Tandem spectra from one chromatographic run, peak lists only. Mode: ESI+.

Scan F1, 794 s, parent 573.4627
573.456 100
573.466 87
59.064 17
59.074 9
556.414 9
58.888 3

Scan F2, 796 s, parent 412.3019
412.299 100
412.305 75
395.271 8
403.294 8
59.062 4
310.062 4
325.220 4
352.079 4
352.169 4
354.269 4

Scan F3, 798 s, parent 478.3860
88.115 100
478.384 96
88.110 41

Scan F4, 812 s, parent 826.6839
826.695 100
826.683 70
184.072 7

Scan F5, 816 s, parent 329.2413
174.993 100
252.994 100
253.003 66
98.985 55
250.996 55
252.990 55
174.986 45
176.990 34

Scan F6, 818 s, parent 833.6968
833.701 100
833.693 75
775.660 10
166.064 3

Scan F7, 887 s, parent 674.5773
674.586 100
674.593 80
674.575 72
674.608 55
674.556 40
674.622 40
674.549 24
674.637 20
674.656 16
674.520 12

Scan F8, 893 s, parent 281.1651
281.166 100
281.161 78
151.028 61
151.025 50
149.028 33
150.025 33
207.092 33
150.028 28
149.023 22
150.033 22

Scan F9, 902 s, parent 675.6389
675.647 100
675.633 80
675.640 54
646.633 7
664.671 7

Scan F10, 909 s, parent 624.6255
624.624 100
624.610 95
624.631 83
624.638 83
624.617 72
624.659 28
624.596 22
624.649 22
624.444 17
624.493 17

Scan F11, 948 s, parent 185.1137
185.115 100
84.084 21
166.967 21
84.081 17
124.955 8
126.092 8
142.944 8
142.961 8
143.118 8

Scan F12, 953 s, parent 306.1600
306.164 100
306.157 58
220.909 8
289.269 8
57.079 4
84.083 4
223.151 4
224.007 4
246.062 4
246.111 4

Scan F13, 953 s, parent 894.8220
894.826 100
894.817 84
894.809 83
894.834 72
859.709 11

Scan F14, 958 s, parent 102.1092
60.049 100
60.084 96
74.099 50
74.101 36
58.068 20
72.083 13

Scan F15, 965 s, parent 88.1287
88.115 100
88.113 94
88.112 46
88.116 45
88.111 15
88.117 13

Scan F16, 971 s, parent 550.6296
550.630 100
550.623 58
533.887 10
542.409 10

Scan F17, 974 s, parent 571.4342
571.428 100
571.438 87
563.411 17
562.922 12

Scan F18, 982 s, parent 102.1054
60.049 100
60.085 90
74.098 50
58.068 25
74.105 13
72.081 11

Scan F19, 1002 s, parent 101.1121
101.111 100
101.115 28
59.051 17
59.060 17
60.047 11
55.053 5
57.056 5
57.074 5
58.982 5
59.074 5

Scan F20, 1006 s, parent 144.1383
144.141 100
60.051 31
102.092 31
102.094 31
60.045 25
85.105 19
85.089 12

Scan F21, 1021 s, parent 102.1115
60.048 100
60.085 83
74.099 38
74.101 33
58.067 20
72.084 12

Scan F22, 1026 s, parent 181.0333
181.031 100
139.994 50
181.036 50
122.971 30
139.964 25
163.993 25
122.965 20
122.981 20
163.969 15

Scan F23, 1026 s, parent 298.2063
266.244 100
266.251 100
298.206 100
248.236 76
109.103 49

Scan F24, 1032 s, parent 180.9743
139.995 100
180.974 100
122.970 87
140.000 87
163.997 74
180.978 74
122.967 62
122.978 62
139.963 50

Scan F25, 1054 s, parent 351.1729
351.168 100
351.176 100
269.000 90
268.991 51
269.007 39

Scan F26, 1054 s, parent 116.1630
74.099 100
72.084 5

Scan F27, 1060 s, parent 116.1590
74.098 100
72.082 5

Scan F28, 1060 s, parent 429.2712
429.272 100
59.062 37
88.115 18

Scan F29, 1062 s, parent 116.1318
74.099 100
72.082 6

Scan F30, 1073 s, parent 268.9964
268.995 100
186.995 67
186.991 57
105.028 33
186.999 33
104.990 29
187.030 24

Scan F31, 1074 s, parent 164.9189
164.921 100
164.917 95
124.032 5
147.106 5
62.982 2
77.056 2
80.061 2
83.000 2
103.033 2
104.990 2

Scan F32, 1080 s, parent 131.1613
131.163 100
69.033 6
60.054 3
72.045 3
73.064 3
74.101 3
75.106 3
87.046 3
88.116 3
89.112 3

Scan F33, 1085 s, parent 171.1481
171.148 100
171.151 58
89.069 11
83.089 5

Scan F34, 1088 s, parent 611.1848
611.192 100
611.185 67
611.178 63
356.059 13
128.949 4
247.249 4
267.006 4
355.079 4
380.877 4
401.972 4

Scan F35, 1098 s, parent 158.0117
98.974 100
158.011 84
98.978 77
97.994 12
140.002 7

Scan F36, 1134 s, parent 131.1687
57.070 100
60.047 100
70.071 100
75.097 100
75.108 100
88.115 100
89.036 100
89.070 100
89.123 100
112.917 100

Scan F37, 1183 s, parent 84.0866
84.084 100
56.058 5
69.058 5
82.075 5

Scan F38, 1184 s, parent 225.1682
225.167 100
166.954 30

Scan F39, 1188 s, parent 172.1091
172.108 100
127.083 28

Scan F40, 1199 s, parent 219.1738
158.996 100
158.991 68
98.975 47
159.028 42
159.014 21
159.037 21
219.173 21

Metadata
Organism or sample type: Homo sapiens
Preparation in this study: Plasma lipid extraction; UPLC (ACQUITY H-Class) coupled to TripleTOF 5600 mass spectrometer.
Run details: material: plasma
Study: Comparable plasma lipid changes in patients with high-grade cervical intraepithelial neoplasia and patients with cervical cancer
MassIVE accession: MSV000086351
